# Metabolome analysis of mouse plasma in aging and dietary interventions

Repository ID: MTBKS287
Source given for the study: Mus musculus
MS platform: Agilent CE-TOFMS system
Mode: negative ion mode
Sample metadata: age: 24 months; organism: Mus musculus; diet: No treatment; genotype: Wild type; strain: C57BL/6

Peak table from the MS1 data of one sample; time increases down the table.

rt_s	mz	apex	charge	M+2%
63	92.191	4.3e3	-	-
64	59.824	9.6e3	-	-
64	60.166	6.9e3	-	-
64	120.281	5.9e3	-	-
65	58.856	4.3e3	-	-
66	119.962	7.1e3	-	-
66	137.048	2.3e3	-	-
67	121.734	1.6e3	-	-
68	60.700	3.2e3	-	-
68	121.201	2.6e3	-	-
69	122.037	2.8e3	-	-
69	61.354	2.0e3	-	-
69	61.400	1.9e3	-	-
70	58.740	4.3e3	-	-
70	92.437	2.2e3	-	-
71	60.764	3.1e3	-	-
71	121.830	1.6e3	-	-
71	73.030	1.5e3	-	-
71	92.302	3.0e3	-	-
71	118.135	2.0e3	-	-
72	92.133	8.9e3	-	-
73	118.984	1.9e3	-	-
73	92.163	4.9e3	-	-
73	118.110	1.9e3	-	-
74	120.447	4.5e3	-	-
74	60.836	3.0e3	-	-
75	120.300	5.5e3	-	-
75	121.343	2.1e3	-	-
75	120.818	2.9e3	-	-
76	120.959	2.5e3	-	-
76	682.021	1.7e3	-	-
77	58.856	4.1e3	-	-
77	134.047	1.9e3	-	-
79	118.743	1.7e3	-	-
79	61.783	1.5e3	-	-
79	120.907	2.7e3	-	-
79	96.974	1.6e3	-	-
80	60.203	6.2e3	-	-
80	58.696	4.2e3	-	-
81	134.044	2.3e3	-	-
81	118.680	1.9e3	-	-
81	61.491	1.8e3	-	-
81	59.707	1.2e4	-	-
81	60.252	6.0e3	-	-
81	58.615	3.9e3	-	-
81	96.970	1.6e3	-	-
83	77.997	3.6e3	-	-
83	120.985	2.6e3	-	-
83	60.401	4.5e3	-	-
83	120.792	2.9e3	-	-
84	60.827	2.8e3	-	-
84	118.211	2.2e3	-	-
85	92.133	8.9e3	-	-
85	77.993	3.1e3	-	-
85	60.936	2.6e3	-	-
85	59.914	8.2e3	-	-
85	61.190	2.3e3	-	-
86	119.873	8.5e3	-	-
86	123.994	2.4e3	-	-
87	121.407	2.1e3	-	-
87	194.984	1.9e3	-	-
87	121.894	1.6e3	-	-
87	120.830	2.9e3	-	-
87	61.564	1.7e3	-	-
87	118.793	1.6e3	-	-
87	121.715	1.6e3	-	-
88	62.029	2.6e3	-	-
89	62.168	1.5e3	-	-
89	94.992	1.5e3	-	-
91	59.979	1.4e4	-	-
91	60.184	7.0e3	-	-
91	134.048	2.1e3	-	-
91	91.035	1.9e3	-	-
91	75.980	2.3e3	-	-
92	92.162	4.8e3	-	-
92	123.989	2.6e3	-	-
92	118.635	1.8e3	-	-
93	60.166	7.0e3	-	-
93	120.920	2.7e3	-	-
93	194.989	1.9e3	-	-
93	60.963	2.4e3	-	-
94	120.677	3.2e3	-	-
95	120.779	3.1e3	-	-
95	106.021	2.1e3	-	-
95	118.110	1.9e3	-	-
95	96.970	1.6e3	-	-
95	61.857	1.4e3	-	-
97	123.994	2.3e3	-	-
97	92.491	1.7e3	-	-
97	60.695	3.2e3	-	-
97	61.382	2.1e3	-	-
97	61.500	1.8e3	-	-
98	77.997	4.0e3	-	-
98	682.023	1.8e3	-	-
99	61.090	3.0e3	-	-
99	121.618	1.8e3	-	-
100	58.874	4.4e3	-	-
100	194.988	1.9e3	-	-
101	119.848	8.3e3	-	-
101	58.914	4.1e3	-	-
101	682.020	1.9e3	-	-
101	92.537	1.6e3	-	-
103	120.524	4.2e3	-	-
103	60.492	4.2e3	-	-
103	118.268	2.3e3	-	-
103	121.375	2.1e3	-	-
103	118.300	2.0e3	-	-
103	58.456	1.4e3	-	-
103	121.920	1.4e3	-	-
104	60.279	5.5e3	-	-
104	122.126	1.5e3	-	-
105	60.863	2.8e3	-	-
105	121.304	2.2e3	-	-
105	118.864	1.6e3	-	-
106	120.173	8.1e3	-	-
107	118.895	1.6e3	-	-
107	60.501	4.2e3	-	-
107	61.113	3.0e3	-	-
107	194.984	1.9e3	-	-
107	118.743	1.7e3	-	-
108	60.148	7.1e3	-	-
108	118.616	2.1e3	-	-
109	118.458	2.0e3	-	-
109	120.651	3.3e3	-	-
109	61.482	1.8e3	-	-
110	118.312	2.1e3	-	-
110	96.970	1.6e3	-	-
111	61.436	1.9e3	-	-
111	61.587	1.6e3	-	-
111	61.948	1.5e3	-	-
112	106.025	2.1e3	-	-
112	121.637	1.7e3	-	-
113	121.215	2.3e3	-	-
113	61.509	1.8e3	-	-
113	61.564	1.7e3	-	-
113	180.088	1.4e3	-	-
113	60.093	1.0e4	-	-
113	60.130	8.9e3	-	-
115	121.625	1.8e3	-	-
115	91.033	1.5e3	-	-
116	60.211	6.3e3	-	-
116	61.637	1.6e3	-	-
117	58.617	3.9e3	-	-
117	61.445	2.0e3	-	-
117	61.464	1.9e3	-	-
117	61.728	1.6e3	-	-
117	96.974	1.4e3	-	-
117	92.191	4.4e3	-	-
117	61.336	2.0e3	-	-
117	92.616	1.6e3	-	-
118	119.644	1.3e4	-	-
119	123.989	2.2e3	-	-
119	61.318	2.1e3	-	-
119	61.354	2.0e3	-	-
119	91.034	1.5e3	-	-
120	60.121	8.5e3	-	-
121	92.147	8.8e3	-	-
122	120.173	8.3e3	-	-
122	120.856	2.9e3	-	-
122	61.409	1.9e3	-	-
122	77.027	1.7e3	-	-
122	121.657	1.7e3	-	-
123	92.370	2.5e3	-	-
123	118.578	2.0e3	-	-
124	92.133	8.5e3	-	-
124	77.996	3.3e3	-	-
124	106.022	2.1e3	-	-
124	121.933	1.5e3	-	-
125	121.240	2.3e3	-	-
126	194.984	2.0e3	-	-
126	60.113	8.5e3	-	-
128	120.613	3.5e3	-	-
128	61.847	1.4e3	-	-
128	120.626	3.5e3	-	-
129	60.093	1.0e4	-	-
129	60.614	3.5e3	-	-
129	121.740	1.5e3	-	-
130	60.591	3.7e3	-	-
130	77.995	3.5e3	-	-
130	60.836	2.7e3	-	-
130	118.060	2.1e3	-	-
130	118.299	2.1e3	-	-
130	61.509	1.8e3	-	-
131	121.246	2.5e3	-	-
131	61.391	1.9e3	-	-
131	118.578	1.8e3	-	-
132	61.482	1.8e3	-	-
132	60.909	2.7e3	-	-
132	121.330	2.3e3	-	-
132	121.292	2.2e3	-	-
133	60.333	5.3e3	-	-
133	58.541	3.0e3	-	-
133	118.927	1.9e3	-	-
133	121.715	1.5e3	-	-
134	682.021	1.8e3	-	-
134	92.219	3.7e3	-	-
134	92.269	3.4e3	-	-
134	61.136	2.6e3	-	-
134	61.373	2.0e3	-	-
135	60.113	8.7e3	-	-
